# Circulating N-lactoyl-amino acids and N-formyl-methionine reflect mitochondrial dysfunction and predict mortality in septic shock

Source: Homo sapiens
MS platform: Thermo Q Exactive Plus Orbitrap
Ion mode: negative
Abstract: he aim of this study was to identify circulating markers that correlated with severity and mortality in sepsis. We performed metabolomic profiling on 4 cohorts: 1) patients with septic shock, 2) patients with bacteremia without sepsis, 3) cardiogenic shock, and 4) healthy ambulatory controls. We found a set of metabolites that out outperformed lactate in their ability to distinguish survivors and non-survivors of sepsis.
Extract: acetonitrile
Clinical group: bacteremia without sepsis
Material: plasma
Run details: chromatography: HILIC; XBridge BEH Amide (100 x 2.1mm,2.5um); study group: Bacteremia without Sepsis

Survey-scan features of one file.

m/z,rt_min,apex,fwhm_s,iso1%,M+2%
176.093,1.94,2.5e5,11,-,-
168.981,1.94,1.7e5,12,-,-
127.076,1.94,1.4e5,20,-,-
194.028,1.94,5.3e4,16,-,-
197.118,1.94,4.8e4,19,-,-
169.834,1.94,4.1e4,8,-,-
241.040,1.94,3.6e4,22,-,-
100.041,1.94,3.2e4,7,-,-
223.055,1.96,7.5e5,13,10,5
283.076,1.96,5.3e5,14,12,6
87.045,1.96,5.1e5,20,6,-
221.039,1.96,3.5e5,17,9,-
214.054,1.96,1.4e5,12,-,-
242.176,1.96,1.4e5,19,-,-
197.043,1.96,1.4e5,14,-,-
181.995,1.96,7.9e4,12,-,-
219.023,1.96,7.8e4,22,-,-
239.050,1.96,6.1e4,18,-,-
171.056,1.96,6.1e4,20,-,-
208.043,1.96,5.9e4,13,-,-
239.092,1.96,5.8e4,18,-,-
220.976,1.96,5.8e4,12,-,-
385.208,1.96,5.6e4,13,-,-
200.129,1.96,5.5e4,25,-,-
208.065,1.96,4.9e4,10,-,-
109.066,1.96,4.5e4,16,-,-
422.148,1.96,4.2e4,10,-,-
209.014,1.96,4.2e4,23,-,-
397.223,1.96,4.0e4,34,-,-
145.041,1.96,3.9e4,40,-,-
167.837,1.96,3.7e4,6,-,-
311.140,1.96,3.7e4,7,-,-
189.040,1.96,3.7e4,7,-,-
507.333,1.96,3.6e4,7,-,-
112.052,1.96,3.6e4,41,-,-
95.980,1.96,3.5e4,8,-,-
158.090,1.96,3.3e4,18,-,-
644.138,1.96,3.2e4,6,-,-
197.093,1.96,3.2e4,10,-,-
179.035,1.98,6.5e5,19,10,-
136.991,1.98,6.5e5,10,-,-
465.180,1.98,5.9e5,19,25,-
94.981,1.98,5.7e5,38,-,-
116.929,1.98,4.1e5,12,-,-
188.072,1.98,2.5e5,17,17,-
195.066,1.98,1.9e5,17,-,-
136.892,1.98,1.7e5,18,-,-
429.234,1.98,1.6e5,16,21,-
306.995,1.98,1.6e5,16,-,-
298.075,1.98,1.5e5,16,-,-
153.056,1.98,1.5e5,13,-,-
172.958,1.98,1.5e5,14,-,-
393.292,1.98,9.6e4,22,-,-
163.051,1.98,7.2e4,12,-,-
250.108,1.98,6.7e4,12,-,-
135.895,1.98,6.6e4,13,-,-
102.020,1.98,6.0e4,16,-,-
195.811,1.98,5.8e4,10,-,-
271.094,1.98,5.8e4,8,-,-
146.082,1.98,5.7e4,11,-,-
427.262,1.98,5.4e4,6,-,-
157.062,1.98,4.9e4,30,-,-
215.038,1.98,4.7e4,14,-,-
487.273,1.98,4.7e4,19,-,-
117.929,1.98,4.5e4,8,-,-
194.906,1.98,4.4e4,10,-,-
187.061,1.98,3.7e4,8,-,-
171.066,1.98,3.7e4,8,-,-
129.031,2.00,3.7e5,12,-,-
473.261,2.00,1.5e5,16,-,-
197.808,2.00,9.8e4,11,-,-
237.034,2.00,9.3e4,19,-,-
451.165,2.00,8.8e4,29,-,-
160.040,2.00,6.3e4,16,-,-
120.996,2.00,5.1e4,10,-,-
410.987,2.02,1.6e5,5,-,-
119.050,2.02,1.4e5,20,-,-
412.985,2.02,1.3e5,5,-,-
517.287,2.02,8.5e4,19,-,-
551.228,2.02,4.5e4,14,-,-
150.064,2.02,4.0e4,14,-,-
135.020,2.02,3.6e4,14,-,-
561.312,2.02,3.3e4,16,-,-
93.035,2.04,1.8e5,23,-,-
115.081,2.04,4.9e4,13,-,-
293.008,2.04,4.8e4,19,-,-
396.039,2.04,4.7e4,13,-,-
198.114,2.04,3.7e4,24,-,-
512.219,2.04,3.5e4,5,-,-
127.040,2.06,4.7e5,18,-,-
512.238,2.06,1.9e5,7,-,-
514.236,2.06,1.9e5,7,29,-
885.550,2.06,1.5e5,8,-,-
125.036,2.06,1.0e5,24,-,-
285.707,2.06,8.2e4,7,-,-
78.916,2.06,7.9e4,8,-,-
255.496,2.06,7.0e4,8,-,-
287.705,2.06,6.2e4,18,-,-
316.960,2.06,6.1e4,13,-,-
329.166,2.06,4.0e4,12,-,-
220.767,2.06,3.9e4,11,-,-
385.023,2.08,1.5e5,13,-,-
387.021,2.08,1.4e5,16,27,-
179.844,2.08,1.3e5,17,-,-
379.999,2.08,1.1e5,11,-,-
331.655,2.08,1.1e5,13,-,-
378.002,2.08,1.0e5,13,-,-
152.043,2.08,7.4e4,22,-,-
224.763,2.08,6.7e4,17,-,-
318.958,2.08,6.7e4,13,-,-
333.653,2.08,6.3e4,14,-,-
347.955,2.08,4.4e4,7,-,-
270.044,2.08,4.1e4,7,-,-
474.263,2.08,3.9e4,14,-,-
375.605,2.10,1.3e5,16,-,-
294.689,2.10,1.2e5,13,-,-
243.766,2.10,8.6e4,14,-,-
329.657,2.10,7.4e4,14,-,-
713.066,2.10,6.7e4,12,-,-
453.313,2.10,4.4e4,18,-,-
242.970,2.10,4.4e4,10,-,-
240.972,2.10,4.1e4,12,-,-
250.739,2.10,3.8e4,13,-,-
328.122,2.10,3.7e4,14,-,-
449.082,2.10,3.4e4,8,-,-
186.077,2.12,4.9e4,29,-,-
167.851,2.12,4.6e4,17,-,-
115.004,2.14,6.3e5,13,5,-
184.823,2.14,5.4e5,13,-,-
337.004,2.14,3.5e5,12,15,108
160.843,2.14,3.1e5,11,-,-
117.019,2.14,1.9e5,19,-,-
218.896,2.14,1.3e5,13,-,-
181.842,2.14,1.3e5,18,-,-
161.009,2.14,1.1e5,14,-,-
268.930,2.14,8.8e4,16,-,-
222.765,2.14,8.2e4,17,-,-
270.928,2.14,8.1e4,13,-,-
711.068,2.14,6.9e4,12,-,-
631.229,2.14,6.8e4,16,-,-
391.666,2.14,6.6e4,11,-,-
220.894,2.14,6.5e4,11,-,-
118.911,2.14,5.1e4,17,-,-
203.903,2.14,4.9e4,8,-,-
228.954,2.14,4.0e4,10,-,-
425.082,2.14,3.9e4,13,-,-
417.052,2.14,3.9e4,12,-,-
207.899,2.14,3.8e4,6,-,-
479.147,2.14,3.6e4,10,-,-
358.873,2.14,3.3e4,7,-,-
182.825,2.16,1.1e6,13,-,-
451.307,2.16,7.8e5,25,29,-
151.040,2.16,7.7e5,22,-,-
180.827,2.16,5.8e5,12,-,-
185.118,2.16,4.0e5,22,11,-
189.004,2.16,3.7e5,16,9,-
434.291,2.16,3.2e5,23,35,-
147.066,2.16,2.6e5,17,-,-
355.168,2.16,2.4e5,17,43,-
158.845,2.16,2.0e5,10,-,-
136.077,2.16,1.8e5,12,-,-
162.841,2.16,1.6e5,11,-,-
296.687,2.16,1.4e5,13,-,-
198.799,2.16,1.1e5,12,-,-
177.870,2.16,1.1e5,8,-,-
298.685,2.16,1.1e5,12,-,-
303.681,2.16,1.0e5,18,-,-
473.209,2.16,9.6e4,12,-,-
471.212,2.16,9.5e4,12,-,-
373.607,2.16,9.2e4,14,-,-
216.898,2.16,8.2e4,10,-,-
629.234,2.16,8.0e4,14,-,-
377.603,2.16,7.9e4,14,-,-
205.901,2.16,6.7e4,12,-,-
451.777,2.16,6.5e4,20,-,-
317.099,2.16,6.3e4,13,-,-
650.248,2.16,6.1e4,17,-,-
175.871,2.16,6.1e4,8,-,-
176.850,2.16,6.1e4,17,-,-
861.550,2.16,5.9e4,11,56,-
200.797,2.16,5.8e4,10,-,-
255.492,2.16,5.7e4,11,-,-
574.251,2.16,5.7e4,13,-,-
429.095,2.16,5.7e4,11,-,-
389.669,2.16,5.6e4,12,-,-
616.175,2.16,5.6e4,14,-,-
576.250,2.16,5.5e4,13,-,-
179.867,2.16,5.3e4,8,-,-
437.291,2.16,5.1e4,22,-,-
614.177,2.16,5.1e4,12,-,-
427.097,2.16,4.9e4,14,-,-
78.942,2.16,4.5e4,8,-,-
286.731,2.16,4.3e4,6,-,-
245.764,2.16,4.3e4,12,-,-
162.920,2.16,4.2e4,12,-,-
633.246,2.16,3.9e4,12,-,-
386.027,2.16,3.6e4,12,-,-
284.733,2.16,3.5e4,5,-,-
636.159,2.16,3.5e4,13,-,-
415.054,2.16,3.2e4,11,-,-
